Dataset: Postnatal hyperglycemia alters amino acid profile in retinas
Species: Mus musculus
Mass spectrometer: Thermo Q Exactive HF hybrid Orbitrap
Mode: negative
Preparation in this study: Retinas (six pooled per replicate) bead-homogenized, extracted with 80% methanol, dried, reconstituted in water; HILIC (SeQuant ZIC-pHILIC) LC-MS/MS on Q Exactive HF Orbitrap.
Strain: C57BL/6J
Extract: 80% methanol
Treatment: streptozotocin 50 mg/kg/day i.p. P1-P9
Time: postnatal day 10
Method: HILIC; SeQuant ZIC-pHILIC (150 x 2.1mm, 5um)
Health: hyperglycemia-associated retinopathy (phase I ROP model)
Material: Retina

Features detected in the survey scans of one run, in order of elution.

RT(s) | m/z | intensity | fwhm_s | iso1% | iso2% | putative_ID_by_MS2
67 | 120.0555 | 4.8e5 | 83 | 5 | - |
67 | 130.0399 | 4.6e5 | 32 | 6 | - |
67 | 186.0776 | 4.3e5 | 83 | 9 | 4 |
67 | 150.0661 | 4.2e5 | 159 | - | - |
67 | 157.0509 | 4.1e5 | 67 | 7 | - |
67 | 171.0666 | 4.1e5 | 67 | 7 | - |
67 | 159.0665 | 3.9e5 | 67 | 7 | - |
67 | 147.0665 | 3.3e5 | 67 | 7 | 6 |
67 | 123.0552 | 3.2e5 | 162 | - | - |
67 | 118.0399 | 3.2e5 | 65 | - | - |
67 | 105.0447 | 3.2e5 | 81 | - | - |
67 | 134.0348 | 3.0e5 | 68 | - | - |
67 | 175.0615 | 2.7e5 | 67 | - | - |
67 | 124.0504 | 2.7e5 | 121 | - | - |
67 | 177.0772 | 2.6e5 | 67 | 7 | - |
67 | 162.0662 | 2.4e5 | 67 | 7 | 19 |
67 | 172.0618 | 2.3e5 | 64 | - | - |
67 | 189.0772 | 2.1e5 | 67 | - | - |
67 | 90.0086 | 1.9e5 | 65 | - | - |
67 | 198.0776 | 1.8e5 | 67 | - | - |
67 | 173.0823 | 1.8e5 | 68 | 8 | - |
67 | 190.0725 | 1.8e5 | 83 | 8 | 9 |
83 | 82.0399 | 5.6e5 | 162 | - | - |
83 | 138.0661 | 2.5e5 | 122 | - | - |
83 | 111.0552 | 2.0e5 | 123 | 6 | - |
85 | 92.0242 | 5.9e5 | 160 | 3 | - |
85 | 110.0347 | 4.9e5 | 160 | - | - |
85 | 136.0504 | 4.8e5 | 144 | 5 | - |
85 | 122.0348 | 3.5e5 | 67 | 4 | - |
85 | 81.0446 | 2.1e5 | 160 | - | - |
85 | 149.0457 | 2.0e5 | 160 | - | - |
85 | 108.0191 | 1.8e5 | 168 | - | - |
130 | 188.9384 | 1.8e5 | 129 | - | - |
143 | 885.5513 | 3.4e5 | 12 | 50 | 18 |
143 | 834.5305 | 2.9e5 | 12 | 47 | 14 |
143 | 790.5408 | 2.7e5 | 22 | 49 | - |
143 | 762.5091 | 1.6e5 | 23 | - | - |
147 | 165.0398 | 2.8e5 | 15 | - | - |
149 | 239.0591 | 2.6e5 | 15 | 6 | 9 |
152 | 325.1839 | 1.4e6 | 13 | 18 | 4 |
152 | 339.1995 | 6.0e5 | 15 | 19 | 4 |
152 | 122.0348 | 2.7e5 | 101 | - | - |
153 | 311.1684 | 3.9e6 | 15 | 17 | 4 |
153 | 297.1526 | 2.5e6 | 13 | 14 | 4 |
153 | 283.2639 | 6.4e5 | 19 | 19 | - |
153 | 327.2326 | 5.4e5 | 14 | 22 | 3 |
153 | 794.5566 | 3.0e5 | 24 | 42 | 10 |
153 | 820.5723 | 2.5e5 | 24 | 54 | 13 |
155 | 303.2326 | 3.9e5 | 18 | 20 | - |
155 | 305.1755 | 3.5e5 | 13 | 17 | - |
155 | 374.2447 | 3.2e5 | 16 | 21 | - |
155 | 281.2483 | 3.0e5 | 18 | 19 | - |
155 | 279.2327 | 1.8e5 | 16 | 22 | - |
155 | 329.0466 | 1.7e5 | 14 | - | - |
157 | 255.2325 | 1.3e6 | 18 | 16 | 1 |
157 | 326.3061 | 1.2e6 | 16 | 20 | 2 |
157 | 253.2169 | 2.0e5 | 16 | 17 | - |
160 | 227.2011 | 3.4e5 | 13 | 15 | - |
160 | 298.2748 | 2.7e5 | 16 | 19 | - |
161 | 257.1754 | 3.0e5 | 13 | 16 | - |
161 | 223.1697 | 2.6e5 | 11 | 14 | - |
163 | 293.1756 | 4.6e6 | 11 | 17 | 1 |
163 | 199.1695 | 1.2e6 | 13 | 10 | - |
163 | 299.2013 | 7.8e5 | 14 | 19 | 2 |
163 | 210.1063 | 2.6e5 | 16 | 8 | - |
163 | 236.1049 | 2.6e5 | 11 | 15 | - |
163 | 221.1540 | 2.4e5 | 11 | 16 | - |
163 | 309.1705 | 2.0e5 | 13 | 17 | - |
164 | 185.1538 | 1.6e5 | 11 | 11 | - |
168 | 171.1380 | 8.9e5 | 12 | 8 | - |
170 | 239.1582 | 1.1e6 | 16 | 13 | 4 |
173 | 157.1223 | 2.0e6 | 13 | 7 | - |
174 | 227.1217 | 6.1e6 | 12 | 12 | 4 |
174 | 165.0398 | 3.5e5 | 9 | - | - |
176 | 185.1109 | 1.1e6 | 12 | 7 | 4 |
176 | 173.0241 | 4.7e5 | 9 | 4 | - |
176 | 223.1810 | 3.5e5 | 14 | 11 | - |
176 | 94.9958 | 1.7e5 | 9 | - | - |
177 | 228.0694 | 1.2e6 | 10 | 10 | 4 |
179 | 143.1066 | 4.9e5 | 14 | 8 | - |
179 | 182.0085 | 2.3e5 | 13 | 8 | - |
180 | 211.1444 | 3.3e5 | 11 | 9 | - |
182 | 131.0351 | 3.8e5 | 22 | - | - |
186 | 171.0951 | 2.1e5 | 11 | 7 | - |
188 | 151.0389 | 5.8e5 | 11 | 8 | - |
188 | 129.0909 | 3.3e5 | 9 | 7 | - |
188 | 514.2842 | 2.4e5 | 12 | 26 | 5 |
188 | 93.0334 | 1.6e5 | 15 | - | - |
190 | 199.0755 | 1.9e6 | 12 | 13 | 1 |
190 | 164.9770 | 5.0e5 | 11 | 5 | 4 |
190 | 159.1016 | 1.8e5 | 8 | 7 | - |
190 | 171.1016 | 1.6e5 | 19 | - | - |
190 | 194.9877 | 1.6e5 | 11 | - | - |
195 | 159.0586 | 4.9e5 | 7 | - | - |
195 | 207.0113 | 1.5e5 | 7 | - | - |
196 | 254.0123 | 4.5e5 | 7 | - | - |
196 | 237.1237 | 2.0e5 | 10 | - | - |
196 | 219.9889 | 2.0e5 | 5 | - | - |
196 | 129.0544 | 1.9e5 | 11 | - | - |
196 | 113.0699 | 1.8e5 | 6 | - | - |
196 | 174.0584 | 1.6e5 | 7 | - | - |
198 | 115.0751 | 5.7e5 | 7 | - | - |
198 | 236.0921 | 2.8e5 | 6 | - | - |
198 | 112.6546 | 1.7e5 | 16 | - | - |
198 | 206.0814 | 1.5e5 | 6 | - | - |
199 | 112.9841 | 5.0e8 | 16 | 2 | - |
199 | 68.9945 | 3.2e7 | 16 | 1 | - |
199 | 226.9778 | 7.1e6 | 14 | - | - |
199 | 146.0235 | 2.3e5 | 17 | - | - |
199 | 113.3148 | 1.5e5 | 16 | - | - |
201 | 113.0053 | 4.1e6 | 7 | 3 | - |
202 | 113.0057 | 5.5e6 | 11 | 2 | - |
202 | 112.9638 | 1.2e6 | 10 | 11 | - |
202 | 69.0047 | 3.5e5 | 12 | - | - |
202 | 222.8447 | 1.7e5 | 16 | - | - |
204 | 174.9849 | 6.9e6 | 18 | 4 | 1 |
204 | 227.9812 | 2.6e5 | 13 | - | - |
205 | 112.9622 | 4.6e6 | 7 | - | - |
205 | 162.9590 | 1.8e5 | 130 | - | - |
206 | 202.0283 | 2.0e5 | 18 | - | - |
208 | 113.0061 | 2.7e6 | 11 | - | - |
209 | 137.0232 | 2.6e5 | 17 | - | - |
209 | 188.9384 | 2.0e5 | 132 | - | - |
209 | 228.9312 | 1.9e5 | 67 | - | - |
210 | 112.9627 | 2.7e6 | 7 | - | - |
213 | 150.0007 | 6.1e5 | 15 | - | - |
214 | 121.0282 | 6.2e5 | 13 | - | - |
218 | 112.9630 | 3.8e5 | 8 | - | - |
221 | 131.0702 | 1.6e5 | 41 | - | - |
222 | 165.9779 | 2.8e6 | 13 | 6 | 7 |
222 | 100.9844 | 4.6e5 | 217 | - | - |
224 | 91.0208 | 2.0e6 | 225 | - | - |
229 | 123.0552 | 1.8e5 | 98 | - | - |
229 | 172.9904 | 1.6e5 | 12 | 7 | - |
230 | 106.0398 | 6.5e6 | 109 | - | - |
230 | 109.0395 | 7.6e5 | 99 | - | - |
230 | 83.0239 | 7.2e5 | 99 | - | - |
230 | 145.0508 | 5.1e5 | 89 | - | - |
230 | 91.0289 | 4.1e5 | 94 | - | - |
230 | 92.0242 | 3.7e5 | 99 | - | - |
230 | 110.0348 | 2.6e5 | 97 | - | - |
230 | 171.0666 | 1.8e5 | 20 | - | - |
230 | 122.0348 | 1.7e5 | 23 | - | - |
244 | 134.0460 | 4.3e5 | 32 | 4 | - |
244 | 114.9351 | 3.0e5 | 28 | - | - |
244 | 101.0596 | 2.3e5 | 42 | 6 | - |
244 | 105.9348 | 1.8e5 | 28 | - | - |
257 | 190.0534 | 3.4e5 | 44 | - | - |
259 | 121.0284 | 2.6e5 | 20 | 7 | - |
261 | 131.0351 | 3.4e5 | 11 | - | - |
267 | 121.0395 | 2.9e6 | 20 | 6 | - |
267 | 125.0344 | 9.0e5 | 27 | 4 | - |
267 | 241.0825 | 6.2e5 | 27 | 9 | - |
267 | 82.0399 | 3.5e5 | 74 | 3 | - |
267 | 136.0504 | 2.7e5 | 76 | - | - |
267 | 148.0505 | 2.2e5 | 98 | - | - |
267 | 122.0348 | 1.7e5 | 75 | - | - |
272 | 132.0555 | 6.0e5 | 99 | - | - |
278 | 117.0545 | 4.5e5 | 30 | - | - |
280 | 157.0509 | 1.9e5 | 78 | 7 | - |
294 | 172.9569 | 2.8e5 | 128 | - | - |
301 | 144.9743 | 1.7e5 | 175 | - | - |
307 | 87.0440 | 2.3e5 | 30 | 4 | - |
309 | 166.0532 | 5.0e5 | 391 | - | - |
309 | 162.0042 | 1.6e5 | 51 | - | - |
311 | 133.9905 | 5.9e5 | 17 | 3 | 3 |
316 | 227.0667 | 5.7e5 | 20 | 10 | 2 |
324 | 394.0923 | 2.8e5 | 13 | 11 | 4 |
334 | 166.0168 | 4.6e6 | 20 | 4 | 4 |
334 | 111.0187 | 1.2e6 | 33 | 4 | - |
336 | 433.1143 | 8.9e5 | 12 | 13 | 3 |
344 | 134.0172 | 2.1e5 | 8 | - | - |
345 | 134.0737 | 3.2e5 | 17 | 6 | - |
345 | 134.0179 | 2.9e5 | 11 | - | - |
348 | 134.0741 | 2.9e5 | 17 | 6 | - |
349 | 103.0388 | 1.6e6 | 20 | 4 | 7 |
349 | 329.0848 | 5.2e5 | 25 | 12 | - |
349 | 302.0657 | 3.0e5 | 20 | 12 | 34 |
349 | 456.1306 | 1.6e5 | 15 | 16 | - |
350 | 134.0458 | 3.5e7 | 23 | 6 | - |
350 | 266.0890 | 7.3e6 | 21 | 11 | 1 |
350 | 533.1861 | 2.7e6 | 18 | 17 | 3 | C20H25N10O8-
350 | 135.0430 | 5.6e5 | 16 | 6 | - |
350 | 288.0711 | 4.8e5 | 31 | 12 | - |
350 | 541.1719 | 3.7e5 | 18 | 23 | 4 |
350 | 555.1682 | 2.3e5 | 22 | - | - |
355 | 350.0715 | 4.4e5 | 31 | - | - |
355 | 87.0075 | 3.0e5 | 18 | - | - |
357 | 189.0330 | 2.5e5 | 22 | 6 | 5 |
357 | 328.0636 | 1.8e5 | 38 | 12 | - |
358 | 485.2000 | 1.1e6 | 14 | 19 | 3 |
358 | 132.0113 | 7.7e5 | 19 | 3 | 3 |
364 | 218.1026 | 6.2e6 | 24 | - | - |
364 | 437.2137 | 2.1e5 | 15 | - | - |
367 | 131.0352 | 2.0e5 | 28 | - | - |
368 | 219.1060 | 5.6e5 | 24 | 3 | - |
369 | 73.0283 | 5.4e5 | 19 | 2 | - |
370 | 124.0062 | 3.5e5 | 15 | 2 | 4 |
370 | 240.0848 | 2.0e5 | 18 | 10 | - |
378 | 119.9935 | 5.0e5 | 18 | 3 | 7 |
379 | 172.9569 | 2.6e5 | 21 | - | - |
381 | 131.0351 | 2.5e5 | 5 | - | - |
381 | 133.0508 | 1.8e5 | 38 | - | - |
385 | 82.9529 | 3.8e5 | 13 | - | - |
386 | 166.0168 | 3.5e6 | 21 | 4 | 4 |
386 | 181.0496 | 2.7e6 | 18 | 8 | 1 |
386 | 130.0497 | 3.8e5 | 20 | 5 | - |
388 | 112.0504 | 3.5e5 | 20 | 4 | - |
389 | 327.0233 | 3.9e5 | 11 | 11 | 30 |
392 | 410.0871 | 1.0e6 | 13 | 13 | 4 |
393 | 425.1200 | 4.5e5 | 15 | 17 | 2 |
396 | 196.0276 | 1.3e6 | 16 | 5 | 4 |
398 | 271.0390 | 6.2e5 | 18 | 12 | 4 |
398 | 265.0438 | 4.0e5 | 21 | 9 | - |
398 | 440.0977 | 3.4e5 | 14 | 15 | 3 |
398 | 327.0442 | 1.8e5 | 19 | - | - |
400 | 178.0169 | 1.2e6 | 18 | 5 | 5 |
400 | 422.0873 | 2.2e5 | 15 | 15 | - |
401 | 111.0187 | 9.9e6 | 21 | 4 | - |
401 | 243.0617 | 6.9e6 | 21 | 9 | 1 |
401 | 487.1316 | 1.0e6 | 15 | 18 | 3 |
403 | 103.0388 | 1.5e6 | 18 | 4 | 6 |
403 | 131.0351 | 2.0e5 | 11 | - | - |
405 | 279.0385 | 4.8e5 | 20 | - | - |
407 | 306.0575 | 9.8e5 | 22 | 10 | - |
407 | 281.0356 | 1.5e5 | 18 | - | - |
408 | 408.1409 | 1.5e6 | 15 | 19 | 3 |
408 | 418.1682 | 2.5e5 | 13 | 10 | - |
410 | 164.0705 | 7.0e6 | 17 | 9 | - |
410 | 379.1004 | 1.6e6 | 13 | 14 | 2 |
410 | 404.1307 | 2.0e5 | 14 | 16 | - |
410 | 89.0075 | 1.6e5 | 6 | - | - |
412 | 174.0979 | 1.3e6 | 18 | - | - |
412 | 89.0382 | 3.7e5 | 5 | - | - |
413 | 164.0343 | 2.0e5 | 17 | - | - |
414 | 89.0381 | 6.9e5 | 7 | - | - |
414 | 89.0076 | 2.9e5 | 11 | 12 | - |
415 | 92.0241 | 2.5e5 | 26 | - | - |
418 | 135.0299 | 1.3e7 | 19 | 4 | - |
418 | 89.0080 | 1.1e6 | 6 | 3 | - |
418 | 160.0604 | 7.5e5 | 18 | - | - |
419 | 89.0381 | 1.5e6 | 5 | - | - |
420 | 89.0076 | 1.6e6 | 5 | - | - |
420 | 293.0514 | 9.4e5 | 16 | 12 | - |
420 | 87.0076 | 2.5e5 | 18 | - | - |
422 | 89.0081 | 1.4e6 | 6 | - | - |
422 | 89.0385 | 1.3e6 | 9 | 5 | 26 |
422 | 315.0334 | 2.8e5 | 15 | 14 | - |
424 | 189.0566 | 2.2e5 | 13 | - | - |
425 | 89.0229 | 1.5e8 | 18 | 4 | 1 |
425 | 187.0410 | 4.6e6 | 14 | 6 | 1 |
425 | 186.0446 | 1.0e6 | 14 | - | - |
425 | 157.0120 | 7.9e5 | 24 | 8 | - |
425 | 288.9857 | 4.5e5 | 15 | - | - |
425 | 91.0387 | 4.2e5 | 5 | - | - |
427 | 221.0116 | 2.0e5 | 15 | - | - |
427 | 146.0447 | 1.8e5 | 16 | - | - |
428 | 89.0383 | 1.6e6 | 6 | - | - |
428 | 89.0073 | 8.9e5 | 11 | 7 | - |
428 | 197.0048 | 2.1e5 | 16 | 12 | - |
429 | 172.9569 | 5.0e5 | 15 | - | - |
433 | 145.0508 | 1.5e5 | 10 | - | - |
434 | 89.0384 | 4.0e5 | 7 | - | - |
437 | 235.9530 | 3.7e5 | 20 | - | - |
437 | 89.0084 | 1.7e5 | 13 | - | - |
442 | 146.9648 | 3.7e6 | 16 | 0 | 1 |
444 | 130.0861 | 3.8e6 | 17 | 6 | - |
444 | 137.1033 | 1.1e6 | 18 | - | - |
445 | 103.0137 | 8.3e5 | 17 | 2 | 1 |
446 | 217.0822 | 7.6e5 | 14 | 9 | 1 |
446 | 280.0782 | 2.7e5 | 13 | 7 | - |
448 | 123.9875 | 1.9e5 | 15 | - | - |
452 | 330.0687 | 2.1e6 | 18 | 10 | 2 |
455 | 106.0398 | 2.0e6 | 58 | - | - |
455 | 107.0350 | 7.2e5 | 58 | 3 | - |
455 | 109.0395 | 2.6e5 | 11 | 4 | - |
455 | 83.0239 | 2.5e5 | 33 | - | - |
455 | 92.0242 | 2.3e5 | 20 | - | - |
455 | 119.0337 | 2.0e5 | 15 | - | - |
455 | 267.1506 | 1.6e5 | 6 | 10 | - |
455 | 145.0508 | 1.6e5 | 8 | - | - |
457 | 128.0340 | 6.3e6 | 17 | 5 | - |
457 | 135.0299 | 5.1e6 | 20 | 5 | - |
457 | 289.0550 | 1.9e5 | 27 | 13 | - |
457 | 264.1086 | 1.6e5 | 18 | 12 | - |
457 | 351.0555 | 1.6e5 | 24 | - | - |
457 | 470.1889 | 1.5e5 | 15 | 22 | - |
458 | 267.0728 | 2.5e7 | 20 | 11 | 1 |
458 | 268.0705 | 2.6e5 | 20 | - | - |
458 | 134.0479 | 2.0e5 | 16 | - | - |
460 | 535.1541 | 1.1e6 | 15 | 19 | 4 | C20H23N8O10-
461 | 237.0908 | 1.0e6 | 16 | 9 | 4 |
461 | 396.1156 | 1.8e5 | 15 | 19 | - |
462 | 160.0604 | 3.4e5 | 17 | 6 | - |
462 | 505.1722 | 1.8e5 | 14 | 22 | - |
462 | 266.9930 | 1.7e5 | 14 | - | - |
471 | 137.1033 | 1.2e6 | 16 | - | - |
472 | 187.0715 | 1.1e6 | 15 | 7 | 2 |
472 | 178.0711 | 7.4e5 | 15 | 5 | - |
474 | 116.0705 | 4.2e5 | 16 | 4 | - |
475 | 126.9038 | 1.0e6 | 16 | - | - |
475 | 144.0291 | 6.1e5 | 16 | 5 | - |
475 | 126.0185 | 2.6e5 | 14 | 5 | - |
475 | 215.8369 | 1.9e5 | 17 | - | - |
481 | 146.0447 | 3.3e6 | 15 | 5 | - |
483 | 149.0459 | 2.0e5 | 11 | 5 | - |
485 | 148.0426 | 3.7e6 | 17 | 4 | 4 |
485 | 154.0564 | 1.2e6 | 16 | - | - |
485 | 137.0344 | 5.8e5 | 16 | 5 | - |
485 | 119.0338 | 1.6e5 | 14 | 3 | - |
487 | 203.0816 | 5.9e6 | 19 | 11 | - |
487 | 124.9902 | 2.8e6 | 14 | 1 | 4 |
487 | 429.1540 | 1.9e5 | 14 | 21 | - |
489 | 189.0395 | 4.2e6 | 16 | 7 | 1 |
489 | 225.0638 | 4.1e5 | 23 | 12 | - |
491 | 185.0211 | 4.3e5 | 15 | 4 | - |
493 | 189.0758 | 1.8e5 | 16 | 8 | - |
498 | 155.0451 | 5.9e5 | 15 | 5 | - |
498 | 171.0652 | 1.7e5 | 16 | 10 | - |
500 | 105.9347 | 1.6e5 | 125 | - | - |
502 | 110.0347 | 1.7e5 | 17 | - | - |
504 | 242.0776 | 1.1e6 | 17 | 9 | 1 |
505 | 226.9957 | 2.0e5 | 73 | 6 | - |
507 | 151.0250 | 3.1e6 | 17 | 5 | - |
507 | 254.0149 | 4.8e5 | 30 | - | - |
512 | 243.0617 | 9.7e5 | 18 | 9 | 1 |
514 | 163.0600 | 1.9e5 | 15 | 6 | - |
518 | 95.9789 | 1.6e5 | 192 | - | - |
519 | 150.0410 | 3.1e6 | 18 | 5 | - |
520 | 212.0158 | 1.6e5 | 19 | 5 | - |
522 | 172.0230 | 3.5e5 | 18 | 4 | - |
522 | 383.0465 | 1.7e5 | 19 | 15 | 4 |
523 | 191.0188 | 4.0e6 | 19 | 6 | 1 |
523 | 129.0181 | 2.2e6 | 26 | 5 | 1 |
523 | 152.9947 | 2.1e5 | 15 | 3 | - |
526 | 100.9844 | 4.4e5 | 155 | - | - |
534 | 172.9569 | 6.7e5 | 70 | - | - |
538 | 116.0704 | 2.6e6 | 15 | 5 | - |
539 | 122.0843 | 6.3e5 | 15 | - | - |
541 | 565.1761 | 3.0e5 | 15 | 19 | 3 |
542 | 304.0659 | 3.1e5 | 21 | 11 | - |
543 | 282.0838 | 7.3e6 | 18 | 11 | 1 |
543 | 179.0551 | 1.5e6 | 15 | 6 | 1 |
548 | 131.0450 | 1.8e5 | 13 | - | - |
548 | 149.0444 | 1.6e5 | 14 | 4 | - |
549 | 88.0392 | 3.0e5 | 16 | 3 | - |
555 | 114.0547 | 6.1e6 | 17 | 5 | - |
555 | 120.0686 | 4.9e5 | 15 | - | - |
555 | 111.0075 | 2.3e5 | 105 | - | - |
560 | 226.0384 | 2.9e5 | 24 | 7 | 5 |
563 | 202.0477 | 6.6e5 | 24 | 9 | - |
563 | 372.0932 | 6.0e5 | 21 | - | - |
563 | 354.0827 | 3.5e5 | 20 | 17 | - |
563 | 167.0121 | 2.1e5 | 13 | - | - |
566 | 354.0315 | 7.0e5 | 14 | 6 | 6 |
568 | 180.0655 | 1.8e7 | 16 | 10 | 1 |
568 | 383.1220 | 2.0e6 | 14 | 18 | 2 |
568 | 190.0928 | 1.4e6 | 16 | - | - |
568 | 361.1402 | 6.0e5 | 12 | 19 | - |
568 | 393.1495 | 2.5e5 | 14 | 10 | - |
569 | 287.0517 | 1.1e6 | 15 | 10 | 1 |
569 | 111.0188 | 1.9e5 | 15 | - | - |
570 | 387.1408 | 2.7e5 | 12 | 15 | 3 |
575 | 135.0286 | 9.4e6 | 16 | 4 | 1 |
576 | 327.0565 | 7.6e5 | 13 | 10 | 2 |
576 | 341.1714 | 2.4e5 | 12 | 16 | - |
579 | 206.0662 | 2.0e5 | 17 | 7 | - |
581 | 167.0200 | 3.2e5 | 15 | 4 | - |
583 | 222.0976 | 2.2e6 | 15 | 8 | 1 |
585 | 101.0232 | 8.4e5 | 14 | 3 | - |
586 | 133.0130 | 2.2e5 | 22 | 4 | - |
587 | 158.0447 | 1.6e5 | 10 | 6 | - |
589 | 245.0426 | 1.8e6 | 12 | 6 | 1 |
593 | 179.0551 | 3.2e5 | 16 | 5 | - |
593 | 307.0667 | 2.8e5 | 13 | 12 | - |
594 | 106.0398 | 6.1e5 | 12 | - | - |
594 | 383.1141 | 3.4e5 | 15 | 13 | 3 |
594 | 107.0351 | 2.3e5 | 9 | - | - |
595 | 123.9008 | 3.2e5 | 21 | - | - |
599 | 320.0917 | 3.2e5 | 13 | 9 | 4 |
607 | 270.9455 | 5.9e5 | 11 | 7 | 100 |
609 | 215.0320 | 1.2e6 | 19 | 6 | 31 |
609 | 145.0131 | 8.7e5 | 19 | 5 | - |
609 | 132.8666 | 4.2e5 | 33 | - | - |
609 | 80.9156 | 3.3e5 | 17 | - | - |
609 | 174.8279 | 2.7e5 | 25 | - | - |
610 | 165.0393 | 1.1e6 | 13 | 5 | 1 |
610 | 189.0031 | 3.7e5 | 18 | - | - |
610 | 78.9177 | 2.8e5 | 14 | - | - |
610 | 134.8637 | 2.2e5 | 33 | - | - |
613 | 326.0644 | 7.0e5 | 9 | 11 | 34 |
613 | 290.0878 | 3.8e5 | 10 | 12 | - |
613 | 286.9116 | 1.9e5 | 13 | - | - |
614 | 96.9685 | 1.5e7 | 17 | 0 | 38 |
614 | 157.0356 | 4.2e6 | 11 | 4 | - |
614 | 208.9338 | 1.6e6 | 13 | - | - |
614 | 92.9268 | 9.0e5 | 18 | - | - |
614 | 210.9308 | 5.9e5 | 13 | - | - |
614 | 94.9239 | 5.8e5 | 18 | - | - |
614 | 195.0095 | 2.9e5 | 11 | 4 | - |
